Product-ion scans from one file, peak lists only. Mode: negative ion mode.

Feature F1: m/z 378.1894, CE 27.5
mz: 61.9883,378.1890
abundance: 100,7

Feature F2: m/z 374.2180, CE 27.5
mz: 59.0137,61.9883,174.9921,197.0210,197.1172,217.0026,293.2120,313.1990
abundance: 33,100,9,3,3,33,8,3

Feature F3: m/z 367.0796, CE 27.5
mz: 59.0137,110.0009,137.9959,165.9907,211.1351,270.0532,271.0565,285.0768,286.0797,313.1782
abundance: 4,30,13,39,2,51,4,100,12,5

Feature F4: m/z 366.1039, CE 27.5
mz: 59.0138,61.9883
abundance: 15,100

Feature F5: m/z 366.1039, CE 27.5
mz: 61.9883
abundance: 100

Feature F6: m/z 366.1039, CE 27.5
mz: 61.9883
abundance: 100

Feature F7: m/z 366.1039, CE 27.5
mz: 59.0138,61.9883
abundance: 3,100

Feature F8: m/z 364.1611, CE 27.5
mz: 61.9883,69.5871
abundance: 100,3

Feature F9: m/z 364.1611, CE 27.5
mz: 61.9883
abundance: 100

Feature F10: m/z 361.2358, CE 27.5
mz: 59.0138,279.2327,280.2361,361.2357
abundance: 18,100,11,25

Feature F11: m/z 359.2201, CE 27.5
mz: 59.0138,277.2169,278.2207,359.2201
abundance: 23,100,10,24

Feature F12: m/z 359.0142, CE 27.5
mz: 59.0137,174.9924,201.0254,217.0027,218.0060,256.8771,274.8867,298.8877,316.8976,359.0154
abundance: 91,22,25,100,5,6,6,5,11,9

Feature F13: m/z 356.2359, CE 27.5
mz: 59.0137,61.9881,83.0137,121.0296,144.1142,190.0514,192.9579,319.7445,341.1320,351.3688
abundance: 70,100,62,86,30,51,43,32,33,33

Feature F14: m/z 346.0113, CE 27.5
mz: 59.0137,60.0172,61.9883,201.0254,202.0269,203.0225,203.9998,204.0265,205.0014
abundance: 20,2,100,3,9,11,46,2,4

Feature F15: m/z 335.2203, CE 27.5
mz: 59.0138,99.0064,170.8774,253.2171,254.2202,318.2119,335.2200
abundance: 62,14,2,100,14,2,99

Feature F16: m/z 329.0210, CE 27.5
mz: 59.0137,117.0043,143.0200,159.0148,160.0167,170.9786,187.0097,188.0054,201.0253,329.0213
abundance: 40,6,3,56,4,5,100,12,14,4

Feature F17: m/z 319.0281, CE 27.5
mz: 68.9957,69.9239,112.9856,116.0504,117.0541,148.0768,149.0797,150.0418
abundance: 75,4,100,3,2,2,2,4

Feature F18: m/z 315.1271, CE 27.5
mz: 95.9540,96.9618,151.0070,189.0555,213.0555,257.0454,285.0402,286.0437,300.0637,315.1262
abundance: 13,13,8,7,9,39,92,8,69,100

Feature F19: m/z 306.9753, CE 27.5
mz: 59.0138,61.9883,136.9675,163.9870,164.9638,165.9647,206.9744,306.9743
abundance: 2,100,3,3,54,3,21,19

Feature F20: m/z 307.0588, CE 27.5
mz: 59.0138,71.0138,88.0405,96.9601,112.9880,115.0038,132.0302,173.0087,174.0168,271.0826
abundance: 4,3,4,100,3,2,6,3,30,5

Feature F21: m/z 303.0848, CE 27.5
mz: 71.0138,78.9588,85.0291,87.0089,125.0238,149.0456,149.9976,168.0064,170.0106,198.8967
abundance: 71,71,58,100,47,86,45,44,91,60

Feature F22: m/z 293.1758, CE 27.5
mz: 71.0138,177.0922,192.1156,205.1233,220.1468,221.1545,222.1578,236.1052,237.1089,293.1761
abundance: 8,5,7,8,50,100,7,72,5,11

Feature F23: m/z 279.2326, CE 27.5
mz: 279.2326
abundance: 100

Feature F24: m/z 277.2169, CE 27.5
mz: 233.2278,277.2169
abundance: 1,100

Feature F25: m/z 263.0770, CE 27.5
mz: 59.0137,69.2629
abundance: 100,2

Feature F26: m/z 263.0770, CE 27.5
mz: 59.0138,69.4241
abundance: 100,4

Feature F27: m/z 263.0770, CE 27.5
mz: 59.0138
abundance: 100

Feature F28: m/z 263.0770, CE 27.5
mz: 59.0137
abundance: 100

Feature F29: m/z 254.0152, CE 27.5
mz: 61.9883
abundance: 100

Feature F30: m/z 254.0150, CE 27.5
mz: 61.9883
abundance: 100

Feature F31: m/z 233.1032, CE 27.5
mz: 59.0138,74.9907,93.0344,134.9940,149.0095,161.0639,173.0455,217.0719,218.0733,233.1032
abundance: 11,7,2,7,62,3,3,86,5,100

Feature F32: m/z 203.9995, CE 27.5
mz: 59.0138,60.0171,61.9883
abundance: 14,5,100

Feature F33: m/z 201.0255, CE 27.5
mz: 59.0138,157.0355,201.0254
abundance: 100,7,17

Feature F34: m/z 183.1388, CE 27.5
mz: 183.1388
abundance: 100

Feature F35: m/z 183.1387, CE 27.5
mz: 183.1389
abundance: 100

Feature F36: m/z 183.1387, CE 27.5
mz: 183.1389
abundance: 100

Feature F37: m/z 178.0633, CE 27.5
mz: 59.0137,71.0138,87.0087,107.0502,135.0452,149.0608,161.0455,163.0399,164.0444,178.0632
abundance: 3,2,7,3,60,2,4,100,2,4

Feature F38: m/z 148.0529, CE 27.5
mz: 91.0555,93.0342,105.0349,119.0502,121.0296,148.0530
abundance: 2,2,2,3,18,100

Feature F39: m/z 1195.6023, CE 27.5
mz: 83.0502,133.0296,225.1606,268.0376,269.0453,270.0486,311.0560,451.3287,677.4963,678.4996
abundance: 2,2,3,7,100,4,4,3,40,5

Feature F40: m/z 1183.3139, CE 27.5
mz: 133.0295,151.0036,166.0271,181.0508,268.0375,269.0453,270.0486,311.0559,387.1086,417.1552
abundance: 3,4,9,11,7,100,5,6,2,22

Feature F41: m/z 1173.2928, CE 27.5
mz: 297.0760,339.0507,353.0663,369.0611,383.0769,399.0717,489.1036,579.1351,593.1506,594.1542
abundance: 16,8,38,32,24,28,9,100,94,8

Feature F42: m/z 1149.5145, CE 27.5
mz: 79.9573,96.9601
abundance: 12,100

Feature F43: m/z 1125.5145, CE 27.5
mz: 79.9573,96.9600
abundance: 11,100

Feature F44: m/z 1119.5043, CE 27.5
mz: 79.9573,96.9600
abundance: 12,100

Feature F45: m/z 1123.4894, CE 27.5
mz: 78.9590,96.9696,152.9958,171.0063,227.0323,245.0429,253.2170,481.2568,482.2606,1123.4894
abundance: 55,3,62,17,3,74,37,100,7,27

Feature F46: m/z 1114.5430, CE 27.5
mz: 85.0295,87.0088,97.0295,99.0088,101.0244,113.0245,125.0244,131.0351,1051.5475,1052.5503
abundance: 6,3,3,5,4,5,4,2,100,16

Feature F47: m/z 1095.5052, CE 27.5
mz: 79.9573,96.9601
abundance: 10,100

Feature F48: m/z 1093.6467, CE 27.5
mz: 78.9590,242.0791,277.2170,278.2206,502.2937,503.2976,576.3302
abundance: 6,3,99,5,100,6,5

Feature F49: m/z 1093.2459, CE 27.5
mz: 327.0503,339.0505,367.0453,369.0612,385.0562,397.0555,415.0668,505.0984,506.1017,591.1353
abundance: 6,14,9,9,20,6,16,100,6,21

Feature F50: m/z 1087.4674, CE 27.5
mz: 78.9590,110.9853,167.0113,185.0221,277.2169,278.2206,445.2358,919.4480,1087.4685
abundance: 14,7,3,4,100,4,33,2,32

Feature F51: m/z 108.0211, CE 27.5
mz: 67.0300,68.8876,81.0345,82.0297,108.0216
abundance: 19,4,7,5,100

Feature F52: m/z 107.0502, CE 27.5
mz: 65.9984,95.0503,107.0502
abundance: 2,1,100

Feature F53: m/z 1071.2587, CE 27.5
mz: 107.0138,134.0373,149.0607,151.0036,164.0114,301.0714,311.0557,431.0980,639.1558,640.1586
abundance: 12,15,11,44,4,100,5,5,65,5

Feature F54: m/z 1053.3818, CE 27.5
mz: 117.0346,297.0764,325.0714,353.0664,365.0658,383.0769,457.1140,487.1249,577.1557,578.1589
abundance: 3,13,5,26,3,15,12,6,100,8

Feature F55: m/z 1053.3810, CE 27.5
mz: 117.0345,297.0764,323.0554,325.0713,353.0661,383.0765,457.1136,487.1246,577.1554,578.1587
abundance: 3,12,3,5,27,16,13,7,100,7

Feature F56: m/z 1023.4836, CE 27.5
mz: 79.9574,96.9601
abundance: 7,100

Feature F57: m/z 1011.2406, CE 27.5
mz: 297.0767,327.0511,353.0664,357.0614,383.0768,443.0980,447.0928,473.1085,563.1402,564.1442
abundance: 11,6,24,5,17,8,12,6,100,8

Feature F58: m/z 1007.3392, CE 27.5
mz: 227.0348,255.0295,283.0246,284.0324,285.0358,298.0482,299.0558,300.0592,301.0614,341.0664
abundance: 2,3,3,51,5,4,100,10,3,12

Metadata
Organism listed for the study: Erythrina variegata
Acquired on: Q Exactive
Project: Reference metabolome of Erythrina variegata, several tissues, redundant spectra removed
